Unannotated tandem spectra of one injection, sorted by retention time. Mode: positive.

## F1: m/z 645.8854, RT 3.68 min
87.0427:12 89.0590:21 133.0846:52 166.0911:16 177.1127:20 635.4008:22 637.3741:22 643.4053:33 643.9039:25 645.8875:100

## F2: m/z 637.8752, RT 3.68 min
87.0424:18 89.0600:76 133.0841:100 144.0789:27 177.1116:24 188.1037:18 210.1175:21 221.1370:19 309.1906:19 635.3895:14

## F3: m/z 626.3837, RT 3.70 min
89.0601:9 133.0846:10 177.1122:11 199.1257:5 245.9353:5 541.0082:4 623.0320:100 624.0336:28

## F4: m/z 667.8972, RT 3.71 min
89.0584:52 133.0864:40 144.0779:23 177.1118:46 656.9193:15 659.3929:19 659.8877:20 665.4296:34 665.9215:25 667.8991:100

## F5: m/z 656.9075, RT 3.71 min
89.0585:100 124.0796:23 133.0848:66 144.0747:23 177.1108:52 188.1010:39 199.1235:21 230.1559:20 653.8788:25 655.3577:52

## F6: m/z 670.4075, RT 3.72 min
89.0595:50 124.0804:19 133.0859:100 166.0891:18 177.1129:68 221.1374:39 265.1630:31 659.3857:29 667.8998:40 668.3978:45

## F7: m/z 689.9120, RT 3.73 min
89.0594:41 133.0829:43 144.0776:18 177.1116:25 221.1369:22 276.1573:16 681.3987:44 687.4421:41 687.9472:18 689.9142:100

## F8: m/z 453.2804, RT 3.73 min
87.0418:25 89.0585:91 102.0659:24 124.0796:27 133.0858:100 166.0934:25 168.1062:22 177.1127:75 178.1139:21 188.1040:28

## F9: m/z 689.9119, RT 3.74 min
89.0583:39 133.0861:63 155.1025:23 177.1109:37 221.1372:30 678.9121:19 679.4102:19 681.3865:34 687.4197:22 689.9084:100

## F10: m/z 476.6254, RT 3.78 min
80.0539:15 89.0588:100 102.0667:24 124.0804:22 133.0847:92 146.0944:34 155.0990:31 177.1120:63 199.1236:15 221.1392:27

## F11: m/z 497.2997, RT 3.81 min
89.0583:30 124.0821:14 133.0839:26 177.1111:21 215.1278:100 216.1292:11 259.1529:11 303.1801:19 479.2878:26 480.2911:9

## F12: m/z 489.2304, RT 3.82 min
80.0530:20 89.0587:100 102.0658:23 124.0794:20 131.0673:16 133.0851:90 155.0997:16 164.1061:11 177.1117:57 489.2302:99

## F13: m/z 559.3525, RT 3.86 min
133.0849:8 215.1269:100 216.1316:16 259.1531:16 303.1775:9 347.2056:5 523.3123:18 541.3221:19 542.3244:6 559.3532:13

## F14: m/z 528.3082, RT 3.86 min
89.0590:100 102.0668:32 124.0803:27 133.0847:74 177.1103:31 215.1254:65 216.1287:27 221.1390:24 243.1509:36 265.1645:22

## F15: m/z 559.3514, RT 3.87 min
89.0583:8 133.0852:11 215.1271:100 216.1314:14 259.1537:11 303.1793:14 347.2083:8 523.3120:23 541.3234:20 559.3536:15

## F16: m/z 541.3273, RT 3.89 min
89.0587:33 133.0847:54 155.0970:14 166.0910:17 177.1143:23 215.1265:100 216.1310:11 221.1397:18 303.1839:12 523.3091:43

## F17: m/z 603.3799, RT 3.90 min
89.0589:9 133.0856:7 215.1271:100 216.1344:9 259.1536:12 303.1811:13 567.3403:12 585.3494:17 586.3543:6 603.3806:17

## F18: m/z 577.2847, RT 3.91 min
89.0558:6 102.0655:10 133.0844:14 144.0837:6 166.0883:5 177.1110:11 188.1065:7 254.1400:6 519.2736:6 577.2843:100

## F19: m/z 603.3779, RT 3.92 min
89.0603:8 133.0856:11 215.1272:100 216.1308:11 259.1536:17 303.1813:10 347.2051:6 567.3372:12 585.3524:20 603.3760:19

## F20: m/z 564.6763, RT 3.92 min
89.0581:82 90.0617:23 102.0685:29 124.0804:23 133.0849:100 155.1019:22 168.1061:25 177.1105:83 221.1392:38 243.1520:25

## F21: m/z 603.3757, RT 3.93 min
133.0853:11 215.1272:100 216.1318:9 259.1556:11 303.1786:15 567.3380:12 585.3483:18 601.3382:20 601.6703:14 603.3779:17

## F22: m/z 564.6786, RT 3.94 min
80.0550:43 89.0586:55 102.0679:27 124.0813:24 133.0849:69 144.0745:18 177.1125:100 199.1285:63 221.1401:22 561.3245:16

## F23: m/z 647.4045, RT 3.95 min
89.0592:7 133.0843:8 215.1273:100 216.1303:12 259.1530:18 303.1791:11 347.2065:9 611.3643:12 629.3762:13 647.4051:25

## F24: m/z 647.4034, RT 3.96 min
89.0568:9 133.0840:16 215.1272:100 216.1316:10 259.1540:20 303.1809:16 611.3605:14 629.3754:23 630.3798:11 647.3995:30

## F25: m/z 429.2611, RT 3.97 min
129.0546:7 245.9239:7 251.1356:6 328.1215:8 375.2460:8 384.1104:7 385.1564:7 392.2378:7 427.3357:12 429.2647:100

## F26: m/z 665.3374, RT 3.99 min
95.0885:4 130.8475:5 186.9993:4 262.9411:5 346.1751:4 607.3247:6 608.3233:8 622.0270:5 663.3621:7 665.3365:100

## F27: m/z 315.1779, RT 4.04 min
130.9996:9 132.1017:6 183.0024:6 204.0954:8 241.1953:7 242.2086:5 280.9215:5 313.1571:5 313.2091:7 315.1820:100

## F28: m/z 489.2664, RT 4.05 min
89.0595:11 131.0858:7 133.0856:10 178.1105:7 199.1259:7 206.1217:8 210.1214:8 346.1664:7 487.2697:7 489.2645:100

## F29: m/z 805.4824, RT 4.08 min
89.0578:39 133.0867:26 215.1276:100 216.1373:20 259.1529:40 303.1743:18 309.1908:13 787.4749:43 788.4775:22 805.4810:39

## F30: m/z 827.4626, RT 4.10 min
215.1270:6 216.1321:3 347.2015:3 389.2655:4 395.6525:3 687.1363:3 692.6744:3 823.5039:7 824.4940:3 827.4678:100

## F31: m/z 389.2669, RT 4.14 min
199.1462:25 209.1192:15 227.1434:12 227.1751:15 353.2472:100 354.2429:19 371.2582:36 372.2621:20 387.2401:21 389.2646:59

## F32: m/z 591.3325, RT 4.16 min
89.0564:4 102.0665:5 133.0830:9 144.0775:4 177.1123:10 199.1282:9 201.1375:5 589.2437:4 589.3323:4 591.3353:100

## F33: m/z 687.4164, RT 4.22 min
124.0786:12 133.0844:11 199.1293:22 229.1458:100 230.1442:25 273.1689:17 393.9600:14 459.2926:11 669.3972:26 687.4079:20

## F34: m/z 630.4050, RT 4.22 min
80.0541:12 89.0551:15 133.0840:19 191.1006:12 199.1333:100 200.1357:34 215.1261:16 250.8046:11 595.3667:16 630.3981:69

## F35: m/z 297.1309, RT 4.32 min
79.0232:7 83.0458:9 85.0624:8 187.1246:15 215.1253:13 228.9585:7 235.1300:12 237.1062:47 295.1512:23 297.1326:100

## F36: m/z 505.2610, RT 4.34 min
89.0589:10 134.0828:10 178.1108:5 199.1344:5 207.0313:7 211.1287:6 373.6552:7 475.7444:5 503.2904:7 505.2641:100

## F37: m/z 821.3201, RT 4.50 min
159.1110:8 191.0764:6 193.0817:6 537.0046:7 641.1461:7 774.9182:6 785.3911:6 817.3549:6 817.3986:6 821.3142:100

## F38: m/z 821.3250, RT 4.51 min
177.1089:11 237.0747:11 385.0882:13 430.1247:30 515.3370:11 669.3116:11 808.4625:12 817.3663:11 818.4313:13 821.3176:100

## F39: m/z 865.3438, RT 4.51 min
193.0480:6 237.0719:7 385.0921:6 389.1844:6 430.1202:9 765.1913:7 801.9492:6 861.3932:7 862.3913:6 865.3546:100

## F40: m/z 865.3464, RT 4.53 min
95.0865:10 238.0831:11 325.0997:11 340.2581:9 431.1202:9 441.1589:10 733.6318:9 861.4243:11 863.4700:13 865.3403:100

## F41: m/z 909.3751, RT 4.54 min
133.0828:13 162.1060:9 295.1863:10 341.0710:23 406.2279:9 429.9530:10 707.0060:13 826.4828:9 863.2130:10 909.3715:100

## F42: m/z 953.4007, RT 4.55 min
143.0880:7 386.1010:14 445.2573:10 474.1402:9 613.2589:11 752.9049:7 878.4445:8 949.4374:18 951.0256:13 953.4025:100

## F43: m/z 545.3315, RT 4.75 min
171.1411:6 175.1326:6 177.1136:6 225.1827:15 358.1551:6 510.9743:7 520.2798:6 542.0925:6 543.2619:11 545.3315:100

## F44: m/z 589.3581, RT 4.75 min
145.0995:7 173.0854:13 177.1025:8 225.1841:12 511.0363:7 540.7327:9 551.3774:13 586.3976:13 587.3242:12 589.3565:100

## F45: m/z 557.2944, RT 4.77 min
90.0609:4 99.0806:3 109.0055:4 170.0749:4 177.1102:3 188.1043:4 196.0837:4 380.1595:5 555.2626:6 557.2892:100

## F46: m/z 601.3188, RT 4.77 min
91.0533:6 147.0632:5 233.0796:5 242.2851:6 303.0969:6 467.2251:5 526.9976:5 598.3552:6 599.2732:10 601.3199:100

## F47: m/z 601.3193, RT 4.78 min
109.0906:7 143.1027:13 220.1377:9 352.1616:8 497.9912:8 539.2442:15 565.7057:10 593.7275:10 599.2715:12 601.3147:100

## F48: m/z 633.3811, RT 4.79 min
123.1167:5 124.0780:5 133.1040:6 464.9818:6 477.2856:6 529.2986:5 569.9572:5 613.4338:6 631.4415:10 633.3797:100

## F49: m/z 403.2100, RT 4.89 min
128.0643:7 147.1194:12 154.0318:7 278.0982:6 325.1946:8 349.0392:7 357.1876:6 386.9977:9 401.2169:100 403.2073:45

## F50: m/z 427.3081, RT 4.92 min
171.1373:100 172.1409:11 409.2786:14

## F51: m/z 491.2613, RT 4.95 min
177.1106:4 489.2683:100 491.2602:96

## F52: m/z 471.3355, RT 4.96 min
171.1376:100 172.1407:10 453.3050:19

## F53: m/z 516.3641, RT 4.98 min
133.0856:5 171.1375:100 172.1409:11 497.3323:21 498.3353:5 514.3590:24

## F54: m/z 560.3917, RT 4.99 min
89.0587:5 133.0854:5 171.1376:100 172.1410:11 541.3596:18 542.3611:5 558.3855:37

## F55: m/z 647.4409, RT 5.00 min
89.0589:8 133.0851:6 171.1375:100 172.1409:10 629.4120:11 630.4147:4 647.4402:18

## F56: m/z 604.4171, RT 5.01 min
89.0586:5 133.0854:6 171.1375:100 172.1409:10 585.3842:17 586.3890:5 602.4109:53 604.4204:4

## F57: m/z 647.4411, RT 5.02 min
89.0587:6 133.0855:6 171.1376:100 172.1407:12 629.4117:18 630.4124:6 647.4410:30

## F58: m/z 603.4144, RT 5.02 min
89.0580:6 133.0845:7 171.1375:100 172.1407:10 585.3842:17 586.3901:6 603.4141:17

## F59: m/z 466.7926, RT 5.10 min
87.0422:6 89.0591:9 133.0890:5 171.1371:100 172.1419:9 407.1996:10 409.1564:8 414.1673:7 447.1747:7 465.1974:5

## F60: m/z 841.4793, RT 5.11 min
172.1379:5 178.1125:3 215.1222:3 323.2536:5 693.0558:3 781.3183:5 837.5385:8 838.5389:5 839.3799:3 841.4764:100

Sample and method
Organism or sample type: Homo sapiens
Mass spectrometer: maXis
Study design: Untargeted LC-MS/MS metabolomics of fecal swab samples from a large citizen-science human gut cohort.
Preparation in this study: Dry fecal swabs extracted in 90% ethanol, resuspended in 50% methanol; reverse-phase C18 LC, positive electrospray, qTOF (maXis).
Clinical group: healthy
Extract: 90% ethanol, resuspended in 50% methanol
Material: feces
Title: AmericanGut3K dataset
Keywords: Fecal
